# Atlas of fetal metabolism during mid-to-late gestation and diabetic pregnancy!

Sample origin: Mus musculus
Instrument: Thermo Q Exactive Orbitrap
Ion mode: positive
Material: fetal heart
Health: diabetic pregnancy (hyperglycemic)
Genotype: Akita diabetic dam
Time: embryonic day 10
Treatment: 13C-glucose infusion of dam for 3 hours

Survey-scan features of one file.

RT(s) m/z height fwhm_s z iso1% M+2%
310 473.179 4.8e4 23 - - -
310 159.092 4.7e4 29 - - -
310 134.159 4.7e4 23 - - -
310 375.203 3.3e4 16 - - -
310 308.161 3.1e4 13 - - -
310 133.072 2.9e4 26 - - -
310 206.095 2.7e4 16 - - -
310 763.231 2.6e4 13 - - -
310 170.043 2.4e4 16 - - -
310 135.067 2.0e4 48 - - -
314 416.186 1.9e5 26 1 18 -
314 162.113 6.9e4 42 - - -
314 106.051 5.6e4 26 - - -
314 339.059 4.9e4 32 - - -
314 227.064 3.9e4 23 - - -
314 205.175 3.5e4 16 - - -
314 319.116 3.1e4 29 - - -
314 113.046 2.7e4 26 - - -
314 329.006 2.3e4 63 - - -
314 205.065 2.1e4 23 - - -
314 277.200 1.9e4 54 - - -
314 207.125 1.6e4 63 - - -
317 315.159 2.2e5 121 1 12 -
317 212.177 1.1e5 19 - - -
317 217.119 1.0e5 35 - - -
317 327.008 7.3e4 53 - - -
317 212.017 4.7e4 10 - - -
317 227.114 2.8e4 41 - - -
317 266.075 2.4e4 35 - - -
317 260.991 1.6e4 19 - - -
320 194.049 2.0e5 32 - - -
320 205.083 1.6e5 29 1 11 -
320 201.127 9.5e4 31 - - -
320 184.072 8.1e4 25 - - -
320 301.012 7.7e4 38 - - -
320 245.017 7.1e4 47 - - -
320 212.139 6.0e4 35 - - -
320 201.082 5.9e4 13 - - -
320 428.082 3.8e4 13 - - -
320 406.183 3.3e4 47 - - -
320 483.120 3.3e4 16 - - -
320 487.180 3.0e4 22 - - -
320 266.124 3.0e4 38 - - -
320 310.150 2.8e4 32 - - -
320 213.113 1.9e4 31 - - -
320 215.103 1.8e4 41 - - -
320 290.073 1.8e4 22 - - -
323 157.061 2.9e5 25 1 7 -
323 258.120 2.0e5 29 1 10 -
323 261.145 1.8e5 29 1 12 -
323 213.124 1.6e5 80 1 12 -
323 295.129 1.4e5 28 1 16 -
323 212.060 1.2e5 32 - - -
323 838.205 1.1e5 34 1 53 -
323 201.043 1.0e5 16 - - -
323 322.053 9.0e4 25 - - -
323 201.020 8.5e4 19 - - -
323 455.181 7.6e4 28 - - -
323 390.134 7.4e4 25 - - -
323 167.046 7.0e4 28 - - -
323 212.052 5.4e4 35 - - -
323 336.088 5.4e4 13 - - -
323 275.103 4.1e4 29 - - -
323 538.097 3.8e4 28 - - -
323 450.097 3.7e4 25 - - -
323 130.160 3.7e4 29 - - -
323 201.071 2.9e4 22 - - -
323 188.038 2.9e4 22 - - -
323 359.185 2.6e4 31 - - -
323 261.086 2.5e4 28 - - -
323 186.124 2.3e4 48 - - -
323 605.031 2.3e4 25 - - -
323 321.057 2.3e4 16 - - -
323 400.031 2.2e4 13 - - -
323 238.129 2.2e4 48 - - -
323 168.066 1.8e4 29 - - -
323 232.118 1.8e4 31 - - -
323 141.114 1.7e4 19 - - -
323 185.165 1.6e4 16 - - -
326 279.030 2.8e5 22 - - -
326 348.142 2.4e5 19 1 15 -
326 371.158 2.4e5 25 1 11 -
326 239.009 2.0e5 25 - - -
326 231.098 1.9e5 25 1 13 -
326 645.108 1.6e5 25 1 16 -
326 409.084 1.3e5 22 1 13 -
326 160.061 1.3e5 22 - - -
326 212.131 1.2e5 22 - - -
326 445.062 1.1e5 34 - - -
326 204.087 9.9e4 38 - - -
326 232.095 9.9e4 19 - - -
326 501.057 8.7e4 25 - - -
326 212.112 8.2e4 25 - - -
326 623.124 7.9e4 22 - - -
326 246.111 7.9e4 19 - - -
326 215.095 7.8e4 41 - - -
326 412.141 7.3e4 22 - - -
326 212.180 7.3e4 10 - - -
326 509.043 6.0e4 25 - - -
326 527.054 5.6e4 28 - - -
326 382.093 5.2e4 22 - - -
326 101.060 4.9e4 38 - - -
326 287.016 4.9e4 22 - - -
326 165.032 4.8e4 25 - - -
326 212.074 4.7e4 66 - - -
326 82.989 4.6e4 19 - - -
326 469.051 4.6e4 19 - - -
326 443.054 4.3e4 13 - - -
326 154.050 4.1e4 29 - - -
326 116.144 4.1e4 25 - - -
326 653.093 4.0e4 22 - - -
326 408.088 4.0e4 22 - - -
326 639.092 3.9e4 19 - - -
326 308.092 3.5e4 31 - - -
326 512.101 3.2e4 31 - - -
326 217.069 3.0e4 31 - - -
326 587.021 3.0e4 19 - - -
326 320.111 2.9e4 19 - - -
326 642.154 2.9e4 22 - - -
326 247.103 2.8e4 22 - - -
326 180.087 2.8e4 35 - - -
326 231.124 2.5e4 28 - - -
326 420.198 2.4e4 50 - - -
326 186.077 2.4e4 29 - - -
326 616.074 2.2e4 34 - - -
326 657.204 2.2e4 54 - - -
326 861.117 2.2e4 19 - - -
326 156.102 1.5e4 26 - - -
330 816.223 2.7e5 28 1 48 15
330 282.120 1.7e5 22 - - -
330 166.108 1.5e5 22 - - -
330 214.100 1.5e5 54 - - -
330 212.087 1.4e5 28 - - -
330 212.064 1.3e5 28 - - -
330 431.066 1.2e5 25 1 22 -
330 119.071 9.8e4 28 - - -
330 631.112 8.8e4 19 - - -
330 201.024 8.3e4 25 - - -
330 439.055 6.9e4 22 - - -
330 212.079 4.2e4 35 - - -
330 656.149 4.1e4 28 - - -
330 249.145 3.5e4 13 - - -
330 318.074 3.5e4 13 - - -
330 418.165 3.4e4 25 - - -
330 430.069 3.2e4 22 - - -
330 667.089 2.6e4 28 - - -
330 167.155 2.3e4 25 - - -
330 182.103 2.3e4 19 - - -
330 461.190 2.3e4 19 - - -
330 535.040 2.0e4 19 - - -
330 814.227 1.9e4 22 - - -
330 342.983 1.8e4 22 - - -
330 252.145 1.7e4 54 - - -
330 316.986 1.7e4 22 - - -
333 396.109 2.5e5 22 1 14 -
333 118.101 1.8e5 13 - - -
333 212.085 1.6e5 44 - - -
333 422.106 1.4e5 22 - - -
333 526.163 1.1e5 19 1 29 -
333 222.098 1.1e5 38 - - -
333 518.177 9.7e4 19 - - -
333 529.220 8.4e4 19 1 30 -
333 201.084 7.5e4 16 - - -
333 212.116 4.4e4 66 - - -
333 634.170 3.8e4 22 - - -
333 238.108 3.8e4 44 - - -
333 604.141 3.5e4 16 - - -
333 614.182 3.4e4 118 - - -
333 160.967 2.7e4 16 - - -
333 661.079 2.6e4 25 - - -
333 248.096 2.5e4 18 - - -
333 512.167 2.4e4 22 - - -
333 512.147 2.3e4 16 - - -
333 320.171 2.3e4 18 - - -
333 198.124 2.3e4 80 - - -
333 461.036 2.2e4 28 - - -
333 420.127 2.2e4 22 - - -
333 182.049 2.1e4 19 - - -
333 183.042 1.8e4 19 - - -
333 249.031 1.7e4 25 - - -
336 118.120 1.8e5 22 - - -
336 175.072 1.6e5 22 - - -
336 212.129 1.5e5 35 - - -
336 118.091 1.4e5 22 - - -
336 212.106 1.3e5 57 - - -
336 356.218 1.3e5 19 - - -
336 278.124 1.1e5 22 1 24 -
336 224.113 1.0e5 37 - - -
336 201.064 5.5e4 19 - - -
336 292.151 4.8e4 15 - - -
336 318.194 4.6e4 13 - - -
336 312.166 3.7e4 12 - - -
336 421.109 3.6e4 19 - - -
336 84.082 3.6e4 28 - - -
336 246.134 3.5e4 111 - - -
336 317.981 3.4e4 16 - - -
336 339.177 3.2e4 19 - - -
336 348.202 3.1e4 19 - - -
336 158.045 2.8e4 22 - - -
336 155.057 2.5e4 19 - - -
336 238.075 2.3e4 15 - - -
336 130.103 1.9e4 12 - - -
336 344.128 1.9e4 12 - - -
336 171.138 1.6e4 28 - - -
336 325.144 1.5e4 28 - - -
339 282.084 1.7e5 28 1 12 -
339 733.256 1.6e5 28 1 51 14
339 118.082 1.6e5 22 - - -
339 210.044 1.4e5 28 - - -
339 206.139 1.3e5 28 - - -
339 352.172 1.0e5 15 - - -
339 341.174 9.9e4 22 - - -
339 269.136 8.6e4 18 - - -
339 118.105 7.9e4 15 - - -
339 118.095 7.7e4 12 - - -
339 235.093 7.5e4 18 - - -
339 306.192 5.4e4 15 - - -
339 189.113 4.9e4 22 - - -
339 216.124 4.4e4 34 - - -
339 500.083 4.0e4 19 - - -
339 500.297 3.6e4 18 - - -
339 272.090 3.6e4 15 - - -
339 327.122 3.2e4 15 - - -
339 235.129 3.2e4 12 - - -
339 286.115 2.9e4 34 - - -
339 206.067 2.6e4 85 - - -
339 164.074 2.6e4 28 - - -
339 284.144 2.6e4 15 - - -
339 111.021 1.9e4 18 - - -
339 456.104 1.7e4 31 - - -
342 118.122 1.6e5 12 - - -
342 358.107 1.3e5 28 1 22 -
342 188.092 1.2e5 28 - - -
342 100.040 6.5e4 28 - - -
342 212.016 6.1e4 28 - - -
342 589.221 3.6e4 25 - - -
342 404.986 3.0e4 44 - - -
342 187.072 2.8e4 70 - - -
342 281.135 2.6e4 12 - - -
342 130.071 2.0e4 12 - - -
342 255.121 1.9e4 15 - - -
342 177.087 1.6e4 21 - - -
345 155.011 5.1e4 25 - - -
345 394.093 4.6e4 15 - - -
345 270.074 3.9e4 22 - - -
345 192.124 2.9e4 28 - - -
345 422.183 2.5e4 22 - - -
345 240.109 1.9e4 25 - - -
348 350.156 6.1e4 22 - - -
348 420.090 3.9e4 16 - - -
348 359.157 3.4e4 16 - - -
348 190.099 3.3e4 25 - - -
348 337.161 2.8e4 22 - - -
348 90.092 2.8e4 216 - - -
348 172.037 2.8e4 25 - - -
351 267.120 2.1e5 22 1 21 -
351 325.107 4.6e4 12 - - -
351 416.089 3.6e4 22 - - -
351 257.075 3.3e4 28 - - -
351 245.150 3.1e4 19 - - -
351 171.101 3.0e4 54 - - -
351 473.171 2.8e4 12 - - -
354 400.115 2.4e5 28 1 18 -
354 482.156 1.9e5 25 1 19 -
354 194.103 1.2e5 28 - - -
354 203.139 7.3e4 25 - - -
354 376.118 6.1e4 31 - - -
354 729.243 4.7e4 16 - - -
354 174.039 3.5e4 25 - - -
354 113.108 2.9e4 19 - - -
354 281.114 1.4e4 28 - - -
358 354.203 1.2e5 35 1 22 -
358 286.176 1.0e5 32 - - -
358 120.085 6.8e4 22 - - -
358 498.281 5.9e4 28 - - -
358 786.164 5.2e4 22 - - -
358 171.090 3.9e4 16 - - -
358 220.094 3.5e4 19 - - -
358 170.117 2.8e4 31 - - -
358 434.335 2.6e4 67 - - -
358 81.248 1.5e4 15 - - -
361 116.051 2.4e5 16 - - -
361 343.234 1.2e5 26 - - -
361 160.035 8.2e4 25 - - -
361 253.116 7.2e4 19 - - -
361 309.148 7.2e4 28 - - -
361 154.027 6.7e4 29 - - -
361 422.159 4.1e4 22 - - -
361 306.081 4.1e4 23 - - -
361 445.166 3.6e4 48 - - -
361 218.114 2.3e4 28 - - -
364 284.099 1.2e5 32 - - -
364 172.121 6.7e4 22 - - -
364 245.125 3.5e4 25 - - -
364 416.029 3.4e4 32 - - -
364 81.018 2.3e4 196 - - -
367 173.092 2.2e5 32 - - -
367 250.051 1.9e5 58 - - -
367 226.046 9.4e4 23 - - -
367 229.155 8.7e4 26 - - -
367 260.197 6.2e4 32 - - -
367 119.050 5.0e4 20 - - -
367 216.087 4.8e4 38 - - -
367 237.197 2.7e4 90 - - -
370 146.081 2.4e5 26 - - -
370 143.082 2.0e5 26 - - -
370 115.051 1.8e5 26 - - -
370 248.124 1.3e5 23 - - -
370 297.145 7.9e4 23 - - -
370 288.203 6.7e4 29 - - -
370 219.134 5.7e4 38 - - -
370 123.045 5.5e4 26 - - -
370 147.044 5.3e4 32 - - -
370 162.158 4.1e4 16 - - -
370 182.054 3.8e4 20 - - -
370 220.038 3.6e4 23 - - -
370 113.036 2.9e4 38 - - -
370 344.135 2.8e4 42 - - -
370 100.113 1.5e4 42 - - -
374 162.125 2.8e5 22 - - -
374 162.099 2.5e5 19 - - -
374 204.063 9.9e4 26 - - -
374 369.214 7.5e4 29 - - -
374 244.130 7.5e4 26 - - -
374 123.041 6.6e4 131 - - -
374 116.097 6.4e4 23 - - -
374 347.096 6.0e4 26 - - -
374 157.098 5.6e4 48 - - -
374 153.139 4.7e4 19 - - -
374 272.080 4.5e4 23 - - -
374 155.043 3.4e4 19 - - -
374 322.188 3.0e4 16 - - -
374 252.145 2.6e4 45 - - -
374 285.103 2.5e4 35 - - -
377 161.092 2.0e5 23 - - -
377 254.124 1.8e5 22 - - -
377 198.089 9.7e4 26 - - -
377 279.102 8.4e4 26 - - -
377 353.156 8.1e4 23 - - -
377 797.251 7.2e4 29 1 58 -
377 182.146 5.2e4 20 - - -
377 342.140 4.9e4 22 - - -
377 102.092 4.6e4 29 - - -
377 122.117 4.6e4 19 - - -
377 175.058 3.0e4 16 - - -
377 338.075 2.8e4 22 - - -
377 364.092 2.7e4 23 - - -
377 365.208 2.4e4 29 - - -
377 256.082 2.1e4 19 - - -
380 162.096 2.2e5 16 - - -
380 160.127 1.4e5 23 - - -
380 160.111 1.3e5 22 - - -
380 160.128 1.0e5 16 - - -
380 201.124 1.0e5 26 - - -
380 393.169 6.6e4 29 - - -
380 161.131 5.9e4 22 - - -
380 231.063 3.1e4 19 - - -
380 171.109 2.5e4 23 - - -
380 350.102 1.9e4 19 - - -
384 188.036 1.3e5 16 - - -
384 203.103 1.0e5 26 - - -
384 160.081 9.7e4 13 - - -
384 154.050 5.0e4 23 - - -
384 213.064 4.8e4 16 - - -
384 160.105 4.1e4 26 - - -
384 458.187 3.8e4 20 - - -
384 419.166 3.7e4 16 - - -
384 135.102 2.0e4 58 - - -
384 452.323 2.0e4 29 - - -
387 197.090 2.4e5 23 - - -
387 364.118 2.1e5 19 1 14 -
387 385.129 1.2e5 26 - - -
387 162.144 1.1e5 16 - - -
387 146.981 8.5e4 45 - - -
387 471.163 7.4e4 19 - - -
387 386.100 5.2e4 16 - - -
387 243.109 3.5e4 29 - - -
387 112.076 2.8e4 19 - - -
387 149.027 2.5e4 16 - - -
387 155.107 2.3e4 29 - - -
387 401.248 2.3e4 48 - - -
387 377.142 2.0e4 13 - - -
390 238.093 2.5e5 35 1 9 -
390 247.129 1.3e5 26 - - -
390 276.048 6.9e4 26 - - -
390 341.156 6.8e4 23 - - -
390 164.067 6.7e4 36 - - -
390 97.992 2.9e4 67 - - -
390 657.204 2.4e4 23 - - -
390 596.217 2.4e4 13 - - -
390 104.099 2.1e4 23 - - -
390 298.097 2.1e4 32 - - -
390 277.200 2.1e4 36 - - -
390 382.201 2.1e4 26 - - -
390 131.082 2.0e4 16 - - -
390 232.119 1.9e4 16 - - -
393 139.018 7.3e4 45 - - -
393 408.167 4.1e4 16 - - -
393 181.009 3.0e4 19 - - -
393 183.052 2.3e4 16 - - -
